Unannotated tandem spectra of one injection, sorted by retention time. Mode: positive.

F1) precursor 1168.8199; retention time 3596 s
480.000 178
605.771 191
606.732 162
620.114 210
624.797 172
628.630 285
681.914 518
682.926 199
775.547 261
826.899 226
881.597 170
909.944 162
946.219 161
988.911 333
1007.215 231
1038.641 218
1040.015 286
1093.003 312
1107.991 189
1141.422 308
1151.254 1000
1160.000 198

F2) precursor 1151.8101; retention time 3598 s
286.280 81
290.876 92
334.098 93
339.235 96
381.760 187
496.177 80
590.803 154
603.203 88
645.547 80
664.725 405
665.952 80
728.543 91
791.689 249
794.680 147
824.976 81
860.022 282
878.933 319
884.684 78
968.248 163
1011.082 163
1065.705 1000
1134.235 593

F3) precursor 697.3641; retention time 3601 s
324.190 57
340.165 291
341.007 18
566.777 11
677.958 35
678.921 59
680.379 1000
681.129 22

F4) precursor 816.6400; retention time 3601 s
184.156 1000
185.130 208
186.151 89
525.578 13
532.504 12
631.793 146
798.983 13

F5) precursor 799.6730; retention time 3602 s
184.151 1000
185.017 98
557.687 12
657.844 15
658.844 234
781.945 238

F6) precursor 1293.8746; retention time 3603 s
293.962 261
295.840 492
406.093 268
495.772 338
587.015 361
678.995 728
715.565 687
738.035 659
756.624 314
772.758 497
778.619 258
815.003 1000
877.814 479
935.640 598
953.793 287
980.326 528
1038.078 238
1117.318 964
1186.496 455
1235.361 752
1275.417 313
1276.255 853

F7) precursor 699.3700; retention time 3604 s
168.017 11
304.955 21
340.266 59
341.105 55
342.212 109
453.696 16
567.715 12
652.934 11
656.020 12
656.815 13
680.189 62
681.371 197
682.438 1000
683.066 28
690.444 16

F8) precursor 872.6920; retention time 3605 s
210.238 189
615.723 11
617.810 26
685.747 13
686.931 30
687.844 1000
689.218 18
813.717 19
814.982 111
854.500 16
855.217 23

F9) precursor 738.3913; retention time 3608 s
184.104 66
269.320 112
339.360 60
364.375 57
421.488 79
583.880 67
597.692 94
607.670 72
639.774 63
663.728 725
665.570 58
682.831 57
693.752 100
694.752 311
695.711 1000
696.663 70
702.649 71
719.966 79
720.893 252

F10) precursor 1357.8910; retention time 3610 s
462.458 134
567.718 156
568.799 112
570.748 171
651.029 158
668.797 888
671.914 114
689.585 128
711.267 99
789.022 817
789.906 110
974.479 151
993.074 168
1002.890 313
1021.222 216
1067.079 478
1102.873 99
1155.290 1000
1210.284 382
1286.255 167
1331.824 588
1340.364 353

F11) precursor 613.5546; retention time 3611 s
277.339 63
316.358 62
357.297 53
358.235 36
359.247 54
441.665 57
469.789 57
483.761 90
497.809 62
502.684 45
511.879 44
525.721 104
539.850 67
540.664 98
556.717 43
557.628 48
558.656 147
578.778 78
579.703 38
595.801 519
596.759 1000
597.615 144

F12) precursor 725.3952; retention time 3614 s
339.355 12
362.360 18
363.419 288
364.410 1000
365.310 57
388.401 63
390.416 307
392.372 86
585.829 26
608.965 58
609.924 25
627.736 29
628.879 23
666.750 45
669.752 59
670.705 24
682.883 57
683.687 44
690.081 16
707.927 99
708.775 232
709.866 22

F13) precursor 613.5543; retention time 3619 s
357.383 60
436.854 40
451.719 43
454.725 54
455.743 42
468.797 94
469.722 68
482.774 89
483.758 57
496.870 53
497.809 53
501.582 101
510.846 79
511.914 64
524.865 78
538.822 85
539.907 98
557.670 1000
577.836 65
594.878 391
595.851 948
596.793 56

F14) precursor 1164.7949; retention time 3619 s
410.730 279
538.505 744
552.552 278
660.869 559
679.008 1000
680.042 436
779.504 197
896.992 802
905.056 571
942.316 218
958.903 233
1000.955 468
1001.999 319
1003.068 552
1047.336 709
1053.842 538
1088.320 504
1091.237 268
1109.092 285
1121.329 471
1147.019 506
1148.401 821

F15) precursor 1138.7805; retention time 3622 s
243.280 200
312.192 308
314.935 210
459.002 236
498.422 238
518.561 221
536.669 290
614.618 319
651.036 213
652.837 846
778.971 487
823.284 193
1034.308 241
1065.571 201
1096.236 419
1102.838 512
1107.403 309
1108.496 495
1121.238 1000
1122.075 388
1130.743 650
1134.820 336

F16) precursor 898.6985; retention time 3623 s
506.569 137
516.701 88
571.648 69
605.871 71
625.872 66
632.732 92
642.910 117
643.866 346
711.899 68
713.291 147
714.017 742
793.001 118
811.400 68
823.498 83
839.021 114
840.020 172
840.945 1000
855.640 72
867.037 64
880.224 101
881.156 489
882.009 171

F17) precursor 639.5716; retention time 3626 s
231.288 30
313.351 69
323.659 52
403.658 35
445.507 31
459.522 36
467.570 27
485.589 40
497.677 28
509.727 28
527.697 33
547.725 52
565.822 101
583.710 177
597.719 27
603.742 60
604.795 89
605.835 27
609.916 26
620.956 64
621.812 1000
622.778 114

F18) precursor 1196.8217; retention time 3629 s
278.734 126
551.760 136
610.688 187
634.860 133
692.757 196
710.918 445
722.598 128
756.876 166
818.962 104
873.024 118
875.204 110
958.898 271
984.151 163
1000.391 229
1017.134 290
1034.956 463
1036.215 114
1121.087 1000
1139.344 206
1161.586 428
1178.156 137
1179.330 427

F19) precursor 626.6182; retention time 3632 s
222.201 18
283.329 17
301.243 21
350.418 19
370.457 20
449.691 19
462.763 23
482.716 34
505.749 56
550.695 17
563.805 24
566.648 37
568.847 238
570.654 280
580.747 21
590.755 21
591.749 27
594.903 33
596.903 29
608.823 1000
609.880 72
610.510 23

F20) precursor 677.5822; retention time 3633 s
184.069 17
314.381 26
364.413 76
365.429 103
495.538 15
551.681 35
565.585 135
601.009 30
603.635 20
607.615 22
617.865 88
619.919 35
621.626 1000
622.584 29
641.978 49
642.905 51
643.889 18
645.910 17
659.049 82
659.880 537
660.923 213
661.846 15

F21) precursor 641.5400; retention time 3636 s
258.738 12
323.920 12
331.392 13
338.653 18
358.442 27
371.725 12
483.787 12
524.905 31
565.596 11
567.941 14
581.901 25
585.004 15
585.617 20
589.191 11
600.008 14
605.821 83
613.793 15
622.870 129
623.888 1000
624.811 89
625.719 12

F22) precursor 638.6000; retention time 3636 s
284.018 616
340.395 191
357.402 84
367.747 25
369.153 28
396.250 26
460.787 29
478.818 35
494.694 31
563.816 26
564.645 26
578.818 53
581.010 31
582.599 39
590.917 27
591.860 37
601.658 31
603.814 1000
619.981 132
620.891 647
621.789 866
622.424 33

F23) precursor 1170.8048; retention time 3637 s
509.365 102
625.029 198
666.795 183
674.967 93
684.882 903
732.336 69
793.050 80
846.808 293
951.176 76
983.071 76
990.907 238
1009.003 1000
1010.073 145
1047.751 75
1089.510 195
1090.564 151
1095.153 196
1107.281 93
1111.594 95
1135.329 83
1143.040 176
1153.267 587

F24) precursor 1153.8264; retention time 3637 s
283.349 92
498.581 1000
528.477 161
570.597 157
650.968 244
667.182 77
668.108 134
669.045 160
701.051 74
887.461 89
892.898 102
897.168 104
951.938 76
983.325 121
993.130 529
1013.183 105
1015.139 95
1050.429 116
1067.196 126
1078.201 85
1090.140 101
1137.313 525

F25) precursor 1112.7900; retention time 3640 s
309.717 599
463.361 273
499.512 480
510.719 149
547.642 173
555.750 284
605.885 339
639.676 225
640.660 252
646.550 173
772.914 175
786.467 465
873.119 1000
907.807 277
949.740 138
977.303 322
1008.827 551
1015.149 478
1045.410 223
1053.155 302
1064.102 248
1095.222 258

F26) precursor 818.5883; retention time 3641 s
184.137 49
185.145 17
186.124 11
631.775 30
632.952 54
633.815 1000
634.869 12
663.614 17
677.798 53
720.799 11
759.785 66
775.734 110
800.955 28

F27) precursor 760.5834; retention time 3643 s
184.152 1000
184.774 123
478.523 15
496.531 15
575.784 23
619.825 260
661.894 14
702.815 14
742.946 19

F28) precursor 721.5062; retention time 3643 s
184.154 1000
185.233 85
371.256 130
465.711 10
551.847 13
579.756 119
580.845 136
606.874 11
618.678 11
657.759 16
663.038 36
663.757 36
664.656 21
675.896 30
677.033 23
685.979 12
689.107 16
702.861 59
703.946 82
704.943 26

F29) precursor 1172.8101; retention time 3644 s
282.324 132
309.370 184
378.439 146
588.154 208
668.020 133
668.944 943
670.941 137
685.987 150
686.995 485
694.698 131
758.123 169
786.784 138
831.115 143
848.898 348
969.817 131
1011.024 1000
1047.233 220
1061.399 153
1092.066 147
1093.376 275
1113.140 219
1155.023 357

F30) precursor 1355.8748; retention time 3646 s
472.723 98
579.545 108
680.969 129
683.650 106
971.950 181
1065.233 1000
1074.072 179
1091.389 100
1135.186 100
1153.431 279
1164.236 178
1169.691 150
1178.924 190
1202.573 264
1214.264 101
1262.332 160
1267.911 179
1292.420 219
1309.352 105
1313.159 147
1337.582 120
1338.240 300

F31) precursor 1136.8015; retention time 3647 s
435.333 149
450.961 83
498.594 350
538.296 104
553.178 127
630.025 205
632.984 1000
643.543 97
649.909 169
650.866 523
657.460 92
662.602 78
694.668 67
752.455 156
774.874 122
930.861 84
939.417 85
969.693 81
975.360 300
982.549 67
1003.841 135
1084.349 92

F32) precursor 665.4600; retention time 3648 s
551.605 18
552.613 74
553.576 41
607.768 110
608.704 1000
609.601 547
610.346 34

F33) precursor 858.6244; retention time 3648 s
184.148 181
185.182 24
195.053 19
196.209 107
246.227 18
390.377 10
602.635 11
603.788 93
656.127 13
659.834 36
673.834 1000
674.760 35
717.782 138
771.836 15
799.183 23
800.153 29
800.998 75
840.859 79

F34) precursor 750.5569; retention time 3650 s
241.759 40
298.226 33
330.993 27
390.391 103
391.148 52
440.948 59
477.465 25
485.409 54
549.780 45
606.715 99
609.393 47
610.060 72
663.737 645
688.057 35
690.969 31
694.835 35
705.705 115
707.806 1000
716.170 77
718.088 29
731.874 105
732.786 386

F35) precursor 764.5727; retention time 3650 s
184.045 234
185.071 72
186.095 24
293.359 68
577.676 42
578.873 21
579.718 320
580.731 28
623.828 78
635.656 43
658.019 19
663.750 417
664.701 316
665.653 1000
666.637 44
705.043 19
705.991 25
706.881 83
721.803 178
746.084 27
747.044 39
747.931 67

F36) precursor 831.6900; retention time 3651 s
184.157 1000
185.216 14
574.648 11
646.907 81
667.999 95
668.901 86
669.943 162
773.829 60
813.943 172

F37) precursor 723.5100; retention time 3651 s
184.144 454
185.068 157
340.258 106
453.530 68
466.514 69
480.718 178
565.720 237
599.730 198
622.714 122
663.762 202
664.654 1000
665.737 93
666.772 76
667.917 166
677.212 189
677.984 264
678.732 285
679.602 204
680.911 98
704.938 306
705.967 784
706.631 387

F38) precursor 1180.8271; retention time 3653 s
377.935 99
498.516 158
560.640 218
595.620 178
625.371 104
628.728 160
644.959 230
651.661 193
665.394 248
676.903 232
695.027 1000
696.074 140
708.826 98
839.177 198
857.083 689
958.427 219
973.860 103
1001.036 522
1019.243 632
1078.087 96
1156.751 114
1163.233 388

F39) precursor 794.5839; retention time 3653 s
95.086 54
98.965 32
114.922 34
120.966 376
141.912 33
146.982 129
164.008 563
167.072 32
184.073 1000
281.979 33
434.108 34
552.317 52
563.280 40
589.558 74
611.551 62
631.567 402
653.547 577
670.619 42
735.529 169
751.528 82
774.385 35
783.014 39

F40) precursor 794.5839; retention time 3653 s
164.063 21
184.226 58
404.411 45
528.556 32
607.916 27
608.876 23
609.801 23
614.917 49
631.809 20
632.983 63
639.931 161
653.755 731
670.806 98
671.858 63
734.947 20
735.750 841
736.924 51
751.735 1000
759.848 24
773.597 30
776.944 91
777.921 29

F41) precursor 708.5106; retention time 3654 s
147.109 26
179.954 26
184.073 780
185.077 139
186.077 48
266.282 29
313.275 40
314.275 44
315.279 35
337.310 44
338.313 42
397.193 26
448.747 28
453.165 26
495.264 492
551.328 873
607.391 1000
608.391 30
663.453 665
667.820 26
672.612 28
708.517 42

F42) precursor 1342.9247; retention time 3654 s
539.552 337
633.605 400
771.916 284
798.540 248
801.265 419
808.842 296
812.097 835
830.119 665
1005.378 284
1015.066 251
1022.359 357
1051.324 499
1052.116 919
1068.542 277
1098.852 324
1159.341 251
1217.259 957
1257.618 364
1261.335 248
1283.476 296
1285.813 808
1325.575 1000

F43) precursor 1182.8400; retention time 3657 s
498.576 212
621.709 411
695.249 578
695.977 1000
724.541 456
727.940 367
756.872 276
764.621 505
796.847 365
839.871 470
855.006 527
856.936 251
859.147 777
965.239 285
966.621 360
995.201 231
1014.034 239
1018.942 378
1020.480 545
1021.283 909
1107.211 471
1159.813 423

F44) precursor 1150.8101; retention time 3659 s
523.611 141
525.690 211
539.559 144
547.606 157
549.049 157
618.461 79
628.798 75
656.842 163
766.987 85
770.831 253
785.168 241
870.598 118
884.952 157
891.086 75
971.978 119
988.898 117
1010.534 156
1028.192 167
1068.523 85
1070.296 231
1123.751 1000
1134.529 186

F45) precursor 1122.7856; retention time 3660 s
494.348 248
534.659 342
540.609 230
560.135 193
562.603 294
618.911 441
634.750 218
635.765 728
637.054 459
680.710 447
767.759 217
797.913 247
833.700 344
935.938 310
961.250 333
977.062 329
1002.944 376
1030.867 391
1034.201 293
1080.351 217
1098.664 314
1105.260 1000

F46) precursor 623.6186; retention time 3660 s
95.085 277
97.101 245
177.882 164
232.752 162
256.021 193
264.269 668
265.270 455
266.255 193
282.279 943
283.282 266
292.805 182
299.307 306
300.290 1000
301.293 468
310.309 309
327.338 265
330.106 165
340.361 253
509.990 165
511.256 418
545.995 188
551.310 390

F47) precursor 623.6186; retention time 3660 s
236.247 14
357.801 22
380.349 16
381.397 14
410.685 15
511.511 29
563.708 14
565.806 1000
566.733 18
567.610 163
575.864 20
578.819 18
587.027 32
587.918 25
591.799 16
604.921 239
605.801 253
606.909 100

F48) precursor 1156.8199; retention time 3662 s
556.557 145
591.561 85
670.316 149
671.015 153
734.500 69
786.969 105
815.738 83
872.990 91
919.705 70
968.772 85
995.059 1000
996.005 189
1016.232 73
1026.966 223
1045.178 74
1087.438 141
1100.000 152
1113.323 85
1121.902 97
1128.556 93
1132.689 72
1139.055 394

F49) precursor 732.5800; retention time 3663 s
184.172 158
364.409 1000
365.423 993
366.424 227
369.433 97
390.479 24
391.482 35
392.469 251
393.448 298
394.447 76
418.479 26
419.485 34
713.814 373
714.819 229
715.748 11

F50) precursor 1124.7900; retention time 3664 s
449.011 199
513.860 349
522.555 1000
540.770 378
548.587 506
637.860 226
798.771 297
831.130 213
861.160 209
945.083 255
959.369 225
981.973 400
986.987 389
993.244 438
1006.996 645
1012.309 377
1035.036 308
1055.244 235
1065.234 369
1069.279 549
1107.151 809
1108.131 909

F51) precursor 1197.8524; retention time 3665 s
341.941 259
368.378 192
612.541 335
684.749 222
765.741 126
803.634 152
806.401 114
808.791 682
829.877 173
830.767 460
848.825 191
856.812 136
882.961 127
916.875 222
953.170 267
1095.480 204
1107.522 210
1137.584 460
1163.515 182
1167.175 236
1181.393 1000
1189.023 323

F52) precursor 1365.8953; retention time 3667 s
381.225 287
419.055 232
481.058 286
495.792 652
521.616 457
571.927 867
638.036 279
791.307 292
800.125 317
830.882 471
903.516 511
946.467 602
954.993 504
959.281 231
999.200 941
1000.972 1000
1092.306 619
1145.180 333
1162.980 756
1290.415 270
1347.854 727
1348.614 656

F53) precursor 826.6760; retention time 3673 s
184.155 401
185.145 61
641.814 12
643.853 11
657.830 23
683.810 78
684.861 115
685.843 1000
766.802 20
767.840 99
768.885 47
805.268 13
808.946 121
809.947 17

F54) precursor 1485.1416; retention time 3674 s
364.262 65
390.355 220
392.398 209
393.456 40
418.454 25
462.518 26
490.593 22
589.860 99
615.839 117
712.873 37
730.753 493
731.905 47
732.872 40
738.914 82
754.881 116
755.863 178
756.805 1000
954.709 21
978.282 46
979.089 203
981.991 22
1007.056 253

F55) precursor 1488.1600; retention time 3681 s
368.401 96
390.375 328
391.400 112
392.478 286
418.495 75
589.783 110
590.852 118
591.709 130
615.916 102
616.816 133
617.892 191
730.710 396
731.797 805
732.745 299
756.744 696
757.789 1000
758.792 765
980.206 133
981.305 182
1007.103 71
1008.075 182
1009.181 166

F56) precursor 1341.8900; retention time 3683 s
473.843 306
637.362 274
642.699 126
749.025 470
773.958 327
774.917 1000
788.668 233
834.909 167
837.284 236
837.893 250
961.458 155
1014.432 165
1051.404 292
1052.894 139
1057.157 205
1195.251 354
1204.145 153
1237.911 125
1284.479 203
1295.379 190
1299.229 160
1334.160 174

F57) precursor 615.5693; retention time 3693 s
205.235 17
360.245 24
414.661 22
441.696 27
442.675 29
469.815 25
470.814 38
497.468 17
517.687 27
527.813 23
541.820 17
557.801 61
559.824 21
568.773 19
569.846 23
579.751 89
580.820 23
584.886 15
585.948 28
596.889 263
597.798 1000
598.682 76

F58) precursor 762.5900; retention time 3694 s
184.105 1000
185.105 155
186.024 46
505.454 11
523.669 11
524.628 11
577.692 148
621.715 15
637.887 11
663.668 21
719.768 13
744.155 17
744.885 32
745.870 17

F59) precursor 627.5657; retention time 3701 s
93.070 15
95.086 29
107.085 12
109.101 13
121.101 15
123.117 11
135.117 10
149.132 10
262.251 12
264.269 18
265.269 11
403.236 13
459.302 126
515.364 1000
571.427 375

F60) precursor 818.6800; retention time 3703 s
184.104 1000
185.109 177
186.177 17
521.611 11
615.756 12
631.754 27
632.898 47
633.772 676
656.945 10
677.757 13
695.698 20
758.869 10
759.931 30
775.812 15
800.121 41
800.906 457
801.842 32

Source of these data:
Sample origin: Homo sapiens
Mass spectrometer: LTQ Orbitrap Velos
Study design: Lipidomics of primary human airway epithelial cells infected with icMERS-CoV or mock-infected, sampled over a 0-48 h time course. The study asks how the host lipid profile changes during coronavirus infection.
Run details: method: lipidomics LC-MS/MS positive mode, HSS T3 column, LTQ Orbitrap Velos; material: primary human airway epithelial cells; treatment: icMERS-CoV infection; time: 0 h
Title: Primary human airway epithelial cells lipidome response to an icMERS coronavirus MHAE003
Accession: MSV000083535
